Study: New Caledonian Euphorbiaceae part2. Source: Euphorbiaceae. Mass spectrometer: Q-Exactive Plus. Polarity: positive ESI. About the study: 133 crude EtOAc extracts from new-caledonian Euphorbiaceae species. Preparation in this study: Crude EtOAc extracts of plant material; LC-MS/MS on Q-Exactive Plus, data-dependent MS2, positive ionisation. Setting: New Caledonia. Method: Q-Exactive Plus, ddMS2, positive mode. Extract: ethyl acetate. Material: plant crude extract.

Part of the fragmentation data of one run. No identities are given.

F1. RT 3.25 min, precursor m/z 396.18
strong (>30%): 98.097 311.116
medium (5-30%): 99.100 182.154 312.119
weak (<5%): 96.081 114.091 183.157

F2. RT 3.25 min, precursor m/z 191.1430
strong (>30%): 71.050 105.070 107.086 109.101 121.101 131.085 133.101 147.117 173.132 191.143
medium (5-30%): 61.011 64.085 64.089 67.055 69.070 81.070 85.065 91.054 93.070 95.049 95.086 97.065 105.963 109.065 111.081 119.085 121.065 123.080 135.080 145.101 146.945 149.096 149.132 150.951 158.109 163.027

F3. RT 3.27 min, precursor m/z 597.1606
strong (>30%): 163.039
medium (5-30%): 95.013 135.044 145.028
weak (<5%): 51.068 51.082 107.951 114.091 164.042 420.243

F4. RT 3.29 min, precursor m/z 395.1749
strong (>30%): 98.097 311.117
medium (5-30%): 182.154
weak (<5%): 96.081 293.105 312.119

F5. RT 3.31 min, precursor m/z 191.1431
strong (>30%): 107.086 135.080 173.132 191.143
medium (5-30%): 61.011 71.050 81.070 85.065 93.070 95.049 95.086 105.070 105.963 109.101 119.086 121.101 123.080 131.085 133.101 135.116 145.101 146.946 147.117 149.096 149.132 150.951
weak (<5%): 67.055 69.070 79.055 91.055 97.065 109.065 121.065 136.084 158.109 163.028

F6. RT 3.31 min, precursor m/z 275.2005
strong (>30%): 79.055 81.070 91.055 93.070 95.086 105.070 107.086 119.086 131.085 133.101 145.101 147.117 275.200
medium (5-30%): 55.055 67.055 69.070 83.086 95.049 106.073 109.065 109.101 117.070 120.089 121.101 123.080 134.105 135.117 148.120 149.096 159.117 161.132 163.112 171.117 173.133 257.190 258.193

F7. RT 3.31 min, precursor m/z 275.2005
strong (>30%): 81.070 91.055 93.070 105.070 107.086 119.086 133.101 145.101 147.117 275.200
medium (5-30%): 55.055 67.055 69.070 79.055 83.086 95.086 97.065 97.101 109.065 109.101 117.070 121.101 123.080 131.086 135.081 135.117 137.096 149.096 151.112 157.101 159.117 161.132 163.112 173.132 239.179 257.189

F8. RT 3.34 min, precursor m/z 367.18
strong (>30%): 229.074 251.095 269.106 331.158 349.168 367.177
medium (5-30%): 81.070 213.079 231.090 241.111 243.090 247.086 255.090 259.122 273.101 279.090 280.097 287.116 297.101
weak (<5%): 60.056 69.070 79.055 114.092 128.118 133.101 199.064 211.066 237.080 242.082 252.097 262.088 270.110 298.108 313.147 332.162 350.171

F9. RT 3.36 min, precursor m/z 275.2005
strong (>30%): 67.055 81.070 91.055 93.070 95.086 105.070 107.086 119.086 133.101 147.117 275.200
medium (5-30%): 55.055 69.070 79.055 83.086 97.065 97.101 106.073 107.049 109.065 109.101 117.070 121.101 131.085 134.104 135.080 135.117 137.096 145.101 148.120 149.096 159.117 161.132 163.111 173.133 257.189

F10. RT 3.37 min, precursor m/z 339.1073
strong (>30%): 145.028 177.054
medium (5-30%): 69.034 81.034 85.029 109.029
weak (<5%): 127.039 178.058

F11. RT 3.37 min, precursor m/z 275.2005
strong (>30%): 81.070 91.055 93.070 105.070 107.086 119.086 133.101 145.101 147.117 275.200
medium (5-30%): 55.055 67.055 69.070 79.055 83.086 95.086 107.049 109.065 109.101 117.070 121.101 131.086 135.080 135.116 137.096 149.096 157.101 159.117 161.132 163.112 169.101 173.132 177.127 197.132 239.179 257.189

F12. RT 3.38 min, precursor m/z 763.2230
strong (>30%): 131.049 163.039
medium (5-30%): 103.055 135.044 145.028
weak (<5%): 164.043

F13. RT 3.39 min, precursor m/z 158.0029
strong (>30%): 106.992 125.003
medium (5-30%): 55.935 78.997 97.008 115.964 128.951 135.945 146.961
weak (<5%): 72.938 74.938 88.969 90.948 107.951 114.972 116.005 117.960 153.956

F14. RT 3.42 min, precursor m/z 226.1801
strong (>30%): 81.070 83.086 95.086 97.102 107.086 121.101 163.148 180.174 226.180
medium (5-30%): 55.055 57.071 67.055 69.070 71.050 71.086 79.055 86.060 93.070 97.065 100.076 109.101 110.096 111.081 114.092 123.117 124.112 125.096 128.107 131.085 135.117 138.127 173.132 181.158 198.185
weak (<5%): 85.102 167.003

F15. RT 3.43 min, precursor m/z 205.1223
strong (>30%): 145.101 147.080 163.112
medium (5-30%): 81.070 84.960 93.070 105.070 109.065 117.070 119.086 121.101 146.105 159.117 187.111 205.122
weak (<5%): 71.050 91.055 95.049 95.086 107.086 113.964 120.089 129.070 135.080 143.085 148.084 161.097 162.104 182.914

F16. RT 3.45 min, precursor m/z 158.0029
strong (>30%): 97.008 106.992 125.002
medium (5-30%): 55.935 78.997 115.964 128.951 135.945 146.961
weak (<5%): 72.938 74.938 88.969 90.948 107.951 114.972 116.006 117.960 153.956

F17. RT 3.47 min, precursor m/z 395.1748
strong (>30%): 98.097 311.117
medium (5-30%): 182.154
weak (<5%): 96.081 114.092 312.119

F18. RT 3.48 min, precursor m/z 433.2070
strong (>30%): 155.070
medium (5-30%): 55.055 83.050 111.044 127.075 173.081 217.107
weak (<5%): 64.002 83.086 101.060 113.060 129.055 156.074

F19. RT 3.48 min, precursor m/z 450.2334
strong (>30%): 155.070
medium (5-30%): 111.044 173.081 217.107 433.205
weak (<5%): 55.055 83.049 127.076 156.074 199.096 389.179

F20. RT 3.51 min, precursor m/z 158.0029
strong (>30%): 97.008 106.992 125.003
medium (5-30%): 55.935 74.938 78.997 115.964 117.960 128.951 135.945 146.961
weak (<5%): 72.938 88.969 90.948 107.951 114.972 133.974 153.956

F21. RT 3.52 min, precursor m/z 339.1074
strong (>30%): 145.028 177.054
medium (5-30%): 81.034 109.028
weak (<5%): 69.034 81.070 85.029 99.044 110.900 158.853

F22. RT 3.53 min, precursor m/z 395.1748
strong (>30%): 98.097 311.117
medium (5-30%): 182.154
weak (<5%): 57.071 65.939 96.081 312.119

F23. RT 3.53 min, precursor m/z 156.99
strong (>30%): 97.008 106.992 115.964 125.002
medium (5-30%): 53.940 74.938 78.997 92.948 126.955 133.974
weak (<5%): 61.011 72.938 110.071 113.964 114.966 116.005 133.950 144.966

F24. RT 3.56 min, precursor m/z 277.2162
strong (>30%): 67.055 69.071 79.055 81.070 83.086 93.070 95.086 107.086 109.101 111.081 121.101 133.101 135.117 149.132 277.215
medium (5-30%): 55.018 55.055 71.086 83.049 91.054 95.049 97.065 99.081 105.070 109.065 119.085 123.117 145.100 147.116 151.112 161.132 163.112 163.148 165.127 252.007 259.204

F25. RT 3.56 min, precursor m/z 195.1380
strong (>30%): 67.055 79.055 81.070 91.055 93.070 95.086 107.086 118.925 133.101 135.117 166.995 195.138
medium (5-30%): 55.055 55.935 61.011 69.070 72.938 79.022 81.034 83.050 83.086 90.948 97.065 105.917 117.070 121.101 131.085 135.044 136.935 149.132 151.112 151.959 153.091 159.117 177.127 185.006

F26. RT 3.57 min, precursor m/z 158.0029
strong (>30%): 106.992 125.003
medium (5-30%): 55.935 78.998 97.008 115.964 117.960 128.951 135.945 146.961
weak (<5%): 72.938 74.938 88.969 90.948 107.951 114.972 117.070 117.935 125.961 130.008 131.085 153.956 158.003

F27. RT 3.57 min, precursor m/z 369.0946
strong (>30%): 229.075 269.106 333.173 351.184
medium (5-30%): 213.080 241.110 251.094 259.121 287.116 315.163 369.094
weak (<5%): 55.055 83.086 114.092 167.036 199.064 211.064 223.101 231.090 237.080 239.095 247.083 255.090 308.843 334.177 351.087

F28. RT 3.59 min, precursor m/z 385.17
strong (>30%): 229.052 245.047 267.068 285.078
medium (5-30%): 65.893 201.037 237.057 241.052 249.057 255.068 257.083 265.051 349.145
weak (<5%): 55.055 55.935 67.055 81.070 83.086 90.948 95.086 114.091 165.035 172.989 185.011 193.068 209.025 211.042 215.037 227.036 235.043 239.074 243.031 253.051 266.071 271.063 283.061

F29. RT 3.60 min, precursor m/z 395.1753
strong (>30%): 98.097 311.117
medium (5-30%): 182.154
weak (<5%): 312.121

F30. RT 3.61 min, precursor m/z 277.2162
strong (>30%): 67.055 79.055 81.070 93.070 95.086 107.086 109.101 121.101 135.117 149.132 277.215
medium (5-30%): 55.018 55.055 61.011 69.071 71.086 81.034 83.049 83.086 91.054 95.049 97.065 99.081 105.070 111.081 119.085 123.081 133.101 147.116 151.112 159.117 161.133 163.111 163.148 165.128 171.117

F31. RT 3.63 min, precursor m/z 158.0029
strong (>30%): 97.008 106.992 125.002
medium (5-30%): 55.935 78.997 115.964 117.960 128.951 135.945 146.961
weak (<5%): 72.938 74.938 88.969 90.948 107.951 114.972 116.005 133.974 153.956 158.003

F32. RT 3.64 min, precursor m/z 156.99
strong (>30%): 97.008 106.992 115.964 125.002
medium (5-30%): 74.938 78.997 92.948 126.955 133.974
weak (<5%): 53.940 61.011 72.938 110.071 113.964 114.965 116.005 133.950

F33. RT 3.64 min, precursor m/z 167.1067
strong (>30%): 55.055 79.055 81.070 93.070 97.029 111.044 121.065 121.101 131.086 149.096 157.011 167.106
medium (5-30%): 57.071 61.011 67.055 69.034 69.070 83.050 84.960 91.055 95.049 95.086 97.065 105.070 107.049 107.086 113.060 115.964 116.972 117.960 134.920 139.000 139.112 141.016 142.967 149.023

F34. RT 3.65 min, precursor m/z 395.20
strong (>30%): 98.097 311.117
medium (5-30%): 182.154 395.205
weak (<5%): 96.081 114.091 312.119

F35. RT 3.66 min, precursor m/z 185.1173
strong (>30%): 57.070 93.070 97.029 111.044 117.980 121.065 121.101 131.086 149.096
medium (5-30%): 53.940 55.055 56.965 67.055 69.034 69.071 71.050 79.055 81.070 84.960 85.065 91.054 97.065 103.940 107.086 113.060 114.957 115.964 116.972 125.060 126.955 129.070 150.100 157.101 161.909 167.106 170.108

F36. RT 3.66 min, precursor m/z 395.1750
strong (>30%): 98.097 311.117
medium (5-30%): 182.153
weak (<5%): 99.100 114.091 201.107 312.118

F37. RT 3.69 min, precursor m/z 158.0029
strong (>30%): 106.992 125.003
medium (5-30%): 55.935 78.998 97.008 115.964 117.960 128.951 135.945 146.961
weak (<5%): 60.987 72.938 74.938 88.969 90.948 107.951 114.972 117.935 153.956

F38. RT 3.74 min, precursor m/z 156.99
strong (>30%): 97.008 106.992 115.964 125.003
medium (5-30%): 53.940 74.938 78.998 92.948 126.955 133.975
weak (<5%): 61.011 72.938 110.072 113.964 114.966 116.005 133.950

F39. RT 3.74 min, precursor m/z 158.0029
strong (>30%): 97.008 106.992 125.003
medium (5-30%): 55.935 74.938 78.997 115.964 117.960 128.951 135.945 146.961
weak (<5%): 63.003 72.938 76.933 88.969 90.948 107.951 114.972 117.935 130.008 153.956 158.003

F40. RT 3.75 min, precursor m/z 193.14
strong (>30%): 119.049
medium (5-30%): 100.076 120.053 193.142
weak (<5%): 72.045 135.044
